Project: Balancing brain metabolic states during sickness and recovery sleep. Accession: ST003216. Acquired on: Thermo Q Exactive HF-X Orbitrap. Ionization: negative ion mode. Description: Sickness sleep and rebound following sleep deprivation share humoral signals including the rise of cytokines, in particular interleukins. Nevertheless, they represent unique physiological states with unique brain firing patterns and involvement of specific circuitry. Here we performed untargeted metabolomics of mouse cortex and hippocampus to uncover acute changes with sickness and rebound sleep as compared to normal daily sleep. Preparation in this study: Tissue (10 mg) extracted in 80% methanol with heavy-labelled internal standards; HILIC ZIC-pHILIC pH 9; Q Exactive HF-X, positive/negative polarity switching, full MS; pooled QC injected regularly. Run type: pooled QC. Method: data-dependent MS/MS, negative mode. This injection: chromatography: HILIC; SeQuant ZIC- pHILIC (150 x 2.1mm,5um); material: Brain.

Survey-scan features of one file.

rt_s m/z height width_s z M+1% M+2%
178 151.051 1.0e6 4 - - -
178 226.987 7.5e5 3 - - -
178 311.654 6.2e5 3 - - -
178 437.074 5.4e5 3 - - -
179 152.535 3.4e6 4 2 11 -
179 432.181 1.2e6 5 - - -
180 378.241 1.7e6 7 1 25 -
181 178.903 2.1e6 14 - - -
181 162.893 6.6e5 21 - - -
182 96.969 2.1e6 57 - - -
182 95.980 7.2e5 72 - - -
183 115.076 5.7e6 18 - - -
183 101.061 4.8e6 22 - - -
184 93.034 5.0e6 90 - - -
184 143.108 3.6e6 15 - - -
184 91.029 1.8e6 5 - - -
185 138.019 3.7e6 13 - - -
185 129.019 3.2e6 13 - - -
185 89.018 2.4e6 5 - - -
185 76.970 6.2e5 23 - - -
186 166.018 2.4e6 8 - - -
187 91.022 5.9e6 13 - - -
187 128.035 3.7e6 6 - - -
187 89.017 3.1e6 3 - - -
187 89.031 2.8e6 3 - - -
187 191.020 1.7e6 20 - - -
187 112.051 1.6e6 16 - - -
188 138.019 3.5e6 4 - - -
188 129.092 2.7e6 8 - - -
188 89.023 2.7e6 8 - - -
188 320.955 8.7e5 17 - - -
189 121.029 4.6e6 4 - - -
189 106.041 4.4e6 5 1 4 -
189 86.000 1.4e6 8 - - -
189 187.042 1.2e6 8 - - -
189 83.025 6.4e5 7 - - -
189 109.041 5.9e5 6 - - -
190 75.009 1.7e6 20 - - -
191 112.051 1.7e6 39 - - -
192 121.029 4.5e6 2 - - -
192 166.018 4.0e6 8 1 4 -
192 128.035 3.9e6 7 - - -
192 129.092 2.6e6 3 - - -
192 103.040 1.9e6 4 - - -
192 84.009 1.5e6 16 - - -
193 318.028 1.2e6 22 - - -
193 265.943 5.5e5 15 - - -
194 168.999 1.9e6 8 - - -
194 114.935 1.3e6 3 - - -
195 128.035 3.8e6 5 - - -
195 91.028 3.5e6 2 - - -
195 129.019 3.2e6 5 - - -
195 103.040 2.2e6 18 - - -
195 86.000 1.5e6 16 - - -
196 73.029 2.5e6 7 - - -
198 121.029 4.5e6 7 - - -
198 143.108 3.8e6 7 - - -
198 353.145 6.2e5 10 - - -
199 85.029 1.4e6 26 - - -
200 128.035 3.7e6 5 1 10 -
200 111.020 2.2e6 5 - - -
202 121.029 4.4e6 8 - - -
202 117.928 3.7e6 7 - - -
203 115.076 5.3e6 29 - - -
203 87.045 4.0e6 14 - - -
203 106.041 1.1e6 5 - - -
204 128.035 3.9e6 19 - - -
204 174.041 2.5e6 29 - - -
205 111.020 4.8e6 10 - - -
205 73.029 2.3e6 7 - - -
205 161.913 1.1e6 20 - - -
206 87.009 2.9e6 6 - - -
207 91.022 5.7e6 3 - - -
208 112.985 1.0e6 42 - - -
210 87.045 3.6e6 13 - - -
211 89.009 2.2e6 3 - - -
211 106.041 1.5e6 5 - - -
211 90.030 9.6e5 5 - - -
213 87.009 4.1e6 15 - - -
213 89.269 6.2e6 6 - - -
214 88.780 6.0e6 6 - - -
218 89.269 5.7e6 5 - - -
218 186.045 2.9e6 13 1 9 27
218 76.970 8.2e5 25 - - -
218 178.018 7.0e5 11 - - -
220 181.050 4.0e6 4 - - -
220 106.041 1.7e6 9 - - -
222 117.928 3.9e6 17 - - -
222 377.041 6.1e5 13 - - -
223 89.031 6.3e6 5 1 3 78
223 121.029 4.0e6 15 - - -
223 89.031 6.4e6 3 1 3 77
224 134.047 3.1e6 5 - - -
224 129.092 2.6e6 36 - - -
225 181.050 5.9e6 7 1 12 -
225 216.854 3.8e6 38 - - -
226 316.779 1.1e6 26 - - -
226 295.831 5.7e5 24 - - -
228 87.045 3.8e6 8 - - -
228 73.029 2.7e6 6 - - -
228 191.019 2.4e6 32 - - -
228 85.029 1.6e6 25 - - -
228 174.041 2.5e6 6 - - -
229 106.041 5.2e6 2 1 4 -
229 138.019 3.7e6 41 - - -
229 112.051 1.6e6 3 - - -
229 109.040 9.4e5 3 - - -
229 83.025 9.4e5 3 - - -
230 91.022 5.6e6 13 - - -
230 171.139 1.5e6 4 - - -
231 216.854 3.9e6 16 - - -
231 103.040 3.1e6 8 1 4 -
231 294.831 2.1e6 20 - - -
232 115.076 5.6e6 13 - - -
232 101.061 4.8e6 37 - - -
232 121.029 4.7e6 11 - - -
232 117.928 4.7e6 10 - - -
232 157.123 4.4e6 4 - - -
232 90.028 3.7e6 4 - - -
232 73.029 2.7e6 6 - - -
233 89.031 8.0e5 6 - - -
234 166.993 1.3e6 3 - - -
234 112.051 1.7e6 6 - - -
234 187.042 1.4e6 4 - - -
234 239.044 8.7e5 13 - - -
236 84.009 1.3e6 5 - - -
238 117.928 4.6e6 6 - - -
239 101.061 4.8e6 6 - - -
239 174.041 2.7e6 9 - - -
239 112.051 1.8e6 9 - - -
240 157.123 4.6e6 11 - - -
240 143.108 3.7e6 18 - - -
240 219.175 3.5e6 92 - - -
240 129.092 2.7e6 26 - - -
240 194.906 2.3e6 24 - - -
240 169.017 9.0e5 10 - - -
240 119.035 6.3e5 32 - - -
240 91.022 5.9e6 16 - - -
240 117.929 5.1e6 3 - - -
240 138.019 4.0e6 13 - - -
240 191.020 3.8e6 14 - - -
240 106.041 2.3e6 3 - - -
240 166.993 1.4e6 7 - - -
241 128.035 4.1e6 11 - - -
241 328.016 7.3e5 199 1 10 -
243 115.076 5.7e6 12 - - -
243 129.019 5.0e6 4 - - -
243 114.934 2.3e6 9 - - -
244 533.186 1.3e6 13 1 21 -
244 93.001 1.2e6 9 - - -
244 86.000 9.0e5 83 - - -
244 134.034 8.9e5 14 1 7 -
245 366.014 2.7e6 12 1 8 3
245 194.906 2.4e6 4 - - -
245 174.041 2.3e6 3 - - -
245 135.044 2.0e6 15 - - -
245 465.940 1.2e6 15 1 25 -
246 135.050 5.7e6 5 - - -
246 157.123 4.6e6 3 - - -
246 128.035 4.1e6 4 - - -
246 166.993 1.4e6 7 - - -
246 135.945 1.3e6 18 - - -
246 117.928 5.0e6 7 - - -
246 101.061 5.0e6 13 - - -
246 191.020 4.7e6 10 - - -
246 121.029 4.6e6 9 - - -
246 138.019 4.0e6 3 - - -
246 143.107 3.7e6 5 - - -
246 105.989 1.2e6 50 - - -
247 129.019 5.2e6 8 - - -
248 219.175 3.3e6 5 - - -
249 152.002 8.1e5 10 - - -
249 76.970 6.6e5 25 - - -
250 73.029 2.6e6 13 - - -
250 171.139 1.7e6 21 - - -
250 93.001 1.6e6 9 - - -
250 134.035 8.3e5 14 - - -
251 106.041 5.7e6 3 - - -
251 157.123 4.8e6 8 - - -
251 166.993 1.3e6 11 - - -
251 107.036 1.3e6 16 - - -
251 83.025 9.3e5 14 - - -
251 109.041 9.3e5 7 - - -
251 91.030 7.4e5 4 - - -
251 92.025 6.6e5 20 - - -
251 112.985 8.8e5 31 - - -
251 107.923 6.0e5 149 - - -
252 128.035 4.5e6 8 - - -
252 255.233 3.6e6 12 - - -
252 174.041 2.7e6 23 - - -
252 134.894 8.2e5 39 - - -
253 138.019 4.1e6 12 - - -
255 169.098 5.4e5 44 - - -
257 135.945 1.3e6 5 - - -
257 91.040 9.9e5 3 - - -
257 216.854 3.2e6 15 - - -
257 106.041 2.6e6 12 - - -
257 116.035 5.5e5 15 - - -
258 91.022 5.8e6 11 - - -
258 117.928 5.1e6 9 - - -
258 101.061 4.8e6 4 - - -
258 191.020 4.5e6 7 - - -
262 135.066 6.7e6 5 - - -
262 101.061 4.8e6 4 - - -
262 112.051 4.3e6 15 1 5 -
262 219.175 3.4e6 6 - - -
263 91.040 5.7e6 5 - - -
263 128.035 5.0e6 4 - - -
263 114.934 2.3e6 18 - - -
263 85.029 1.6e6 26 - - -
263 84.009 1.5e6 27 - - -
263 285.074 1.0e6 15 1 11 -
263 315.085 8.4e5 16 1 12 -
263 117.928 5.2e6 6 - - -
263 157.123 4.8e6 11 - - -
263 129.092 2.9e6 11 - - -
263 76.970 6.0e5 4 - - -
264 87.045 4.3e6 37 - - -
266 115.076 5.7e6 13 - - -
266 91.022 5.7e6 7 - - -
266 128.035 5.4e6 4 - - -
266 73.029 2.8e6 17 - - -
267 89.024 5.8e6 9 - - -
267 129.019 5.8e6 13 - - -
267 117.929 5.8e6 4 - - -
267 216.854 3.5e6 12 - - -
268 191.020 5.7e6 11 - - -
268 228.944 1.6e6 56 1 8 -
268 290.945 1.2e6 64 - - -
269 219.175 3.4e6 5 - - -
269 109.041 5.8e5 8 - - -
270 135.079 6.2e5 6 - - -
272 96.969 1.9e6 8 - - -
272 135.945 1.4e6 15 - - -
272 118.918 8.5e5 53 - - -
272 83.025 6.9e5 7 - - -
273 91.022 5.3e6 7 - - -
273 71.014 9.8e5 4 - - -
274 191.020 6.7e6 4 1 7 -
274 89.024 4.9e6 5 - - -
274 157.123 4.1e6 4 - - -
274 85.029 2.5e6 9 - - -
274 69.034 1.3e6 6 - - -
275 129.092 2.6e6 6 - - -
275 135.078 1.0e6 6 - - -
276 117.928 7.1e6 10 1 7 -
276 200.859 1.6e6 17 - - -
276 135.063 1.3e6 7 - - -
276 115.921 8.7e5 18 - - -
276 260.988 8.4e5 21 - - -
276 198.970 7.6e5 14 - - -
276 76.970 6.9e5 12 - - -
277 191.019 7.1e6 5 - - -
277 334.917 4.2e6 17 - - -
277 279.125 2.0e6 14 1 14 -
277 235.991 1.4e6 13 - - -
277 135.079 1.1e6 4 1 7 -
277 118.918 8.6e5 57 - - -
278 111.020 1.5e6 5 - - -
278 179.056 1.1e6 26 - - -
278 126.987 9.1e5 4 - - -
279 121.029 4.8e6 23 - - -
279 89.024 4.2e6 9 - - -
279 73.029 2.6e6 12 - - -
279 69.034 1.8e6 8 1 5 -
279 112.985 9.6e5 31 - - -
280 129.019 6.8e6 18 - - -
280 85.029 3.0e6 7 1 6 3
280 84.009 1.5e6 9 - - -
280 232.997 6.7e5 13 - - -
280 91.022 5.6e6 16 - - -
280 114.934 3.0e6 5 - - -
280 129.092 2.9e6 8 - - -
280 135.078 1.3e6 8 - - -
280 135.053 1.2e6 4 1 6 -
280 335.916 8.1e5 18 1 14 -
280 78.959 5.5e5 39 - - -
281 166.993 1.6e6 16 - - -
282 135.945 1.4e6 22 - - -
282 103.040 1.0e6 22 - - -
282 253.129 7.6e5 19 - - -
282 116.918 5.5e5 10 - - -
283 115.076 6.0e6 22 - - -
283 101.061 5.2e6 26 - - -
283 157.123 5.0e6 9 - - -
283 111.020 4.8e6 5 - - -
283 138.019 4.3e6 9 - - -
283 219.175 3.5e6 13 - - -
283 69.034 1.5e6 3 - - -
283 123.021 5.4e5 23 - - -
284 117.928 6.7e6 9 - - -
285 93.034 4.7e6 15 - - -
285 143.108 4.3e6 42 - - -
285 114.934 2.8e6 9 - - -
285 84.009 1.6e6 6 - - -
285 91.040 1.5e6 7 - - -
285 317.018 6.9e5 15 - - -
285 205.895 6.3e5 133 - - -
285 224.916 5.0e6 12 1 2 4
285 255.233 3.7e6 94 - - -
285 105.989 1.1e6 25 - - -
285 225.917 5.8e5 18 1 18 -
286 106.041 4.0e6 3 - - -
286 112.051 1.6e6 13 - - -
286 83.025 1.2e6 4 - - -
286 134.049 9.2e5 24 - - -
286 109.041 7.9e5 4 - - -
286 107.036 5.6e5 6 - - -
288 369.061 1.1e6 15 1 16 6
290 73.029 2.7e6 4 - - -
290 84.009 1.4e6 18 - - -
291 152.035 6.7e5 1079 - - -
292 117.929 5.7e6 3 - - -
292 166.994 1.4e6 9 - - -
292 360.998 9.9e5 20 - - -
292 442.913 6.5e5 16 1 28 -
292 110.025 6.4e5 18 - - -
293 76.970 7.1e5 27 - - -
294 112.051 1.6e6 3 - - -
295 85.029 1.6e6 13 - - -
296 106.041 2.2e6 3 - - -
296 112.985 9.1e5 18 - - -
297 112.051 1.6e6 9 - - -
297 164.072 9.8e5 6 - - -
298 134.895 9.3e5 57 - - -
298 158.950 7.5e5 13 - - -
299 103.015 6.8e6 8 1 3 -
299 117.928 5.9e6 7 - - -
299 174.041 2.5e6 18 - - -
300 106.041 2.4e6 4 - - -
300 115.040 1.0e6 43 - - -
301 146.046 7.3e5 9 - - -
302 115.076 5.8e6 5 - - -
302 93.034 4.9e6 15 - - -
302 73.029 2.8e6 15 - - -
303 121.029 4.8e6 11 - - -
303 328.045 2.2e6 33 - - -
303 96.969 1.9e6 12 - - -
303 87.045 4.3e6 4 - - -
303 143.108 3.8e6 15 - - -
304 216.854 3.3e6 12 - - -
306 281.248 1.1e6 4 - - -
308 128.035 6.8e6 9 - - -
308 117.929 5.4e6 11 - - -
308 96.969 2.1e6 15 - - -
308 146.046 1.4e6 7 - - -
309 91.022 6.0e6 20 - - -
309 121.029 4.8e6 6 - - -
309 143.108 3.8e6 6 - - -
309 89.024 3.6e6 13 - - -
309 85.029 1.6e6 7 - - -
309 166.994 1.4e6 16 - - -
310 115.076 6.4e6 16 - - -
310 124.991 5.3e6 4 - - -
310 191.020 4.2e6 15 - - -
310 194.906 3.0e6 10 - - -
310 114.934 2.6e6 4 - - -
310 165.075 1.1e6 16 - - -
311 174.041 2.3e6 10 - - -
311 135.066 2.1e6 15 - - -
311 146.046 1.5e6 15 1 7 -
311 193.072 1.4e6 18 1 9 -
311 95.980 7.9e5 77 - - -
313 124.991 3.0e6 7 - - -
314 171.139 1.9e6 66 - - -
314 217.083 1.4e6 34 - - -
314 75.009 1.4e6 19 - - -
314 173.095 1.2e6 16 - - -
314 112.985 9.2e5 18 - - -
315 93.034 5.1e6 11 - - -
315 216.854 5.0e6 53 - - -
315 143.108 4.0e6 10 - - -
315 84.009 1.5e6 17 - - -
315 217.854 1.2e6 83 1 8 -
315 93.001 9.2e5 21 - - -
315 86.000 8.5e5 13 - - -
315 189.040 7.6e5 24 - - -
315 91.022 6.5e6 7 - - -
315 101.061 5.2e6 27 - - -
315 129.019 4.9e6 16 - - -
315 87.045 4.7e6 16 - - -
320 121.029 5.0e6 10 - - -
320 73.029 3.0e6 16 - - -
321 129.092 3.0e6 3 - - -
321 194.906 2.9e6 4 - - -
321 93.001 9.7e5 4 - - -
322 91.022 6.6e6 8 - - -
322 117.928 5.6e6 12 - - -
322 101.061 5.1e6 8 - - -
322 114.934 2.3e6 23 - - -
322 75.009 1.1e6 7 - - -
324 93.001 1.1e6 16 - - -
325 85.029 1.7e6 33 - - -
325 146.046 1.3e6 5 1 6 -
325 112.986 8.4e5 9 - - -
326 91.022 6.3e6 5 - - -
326 115.076 6.1e6 7 - - -
327 101.061 5.2e6 12 - - -
327 235.082 1.2e6 33 - - -
328 106.041 3.6e6 3 1 4 -
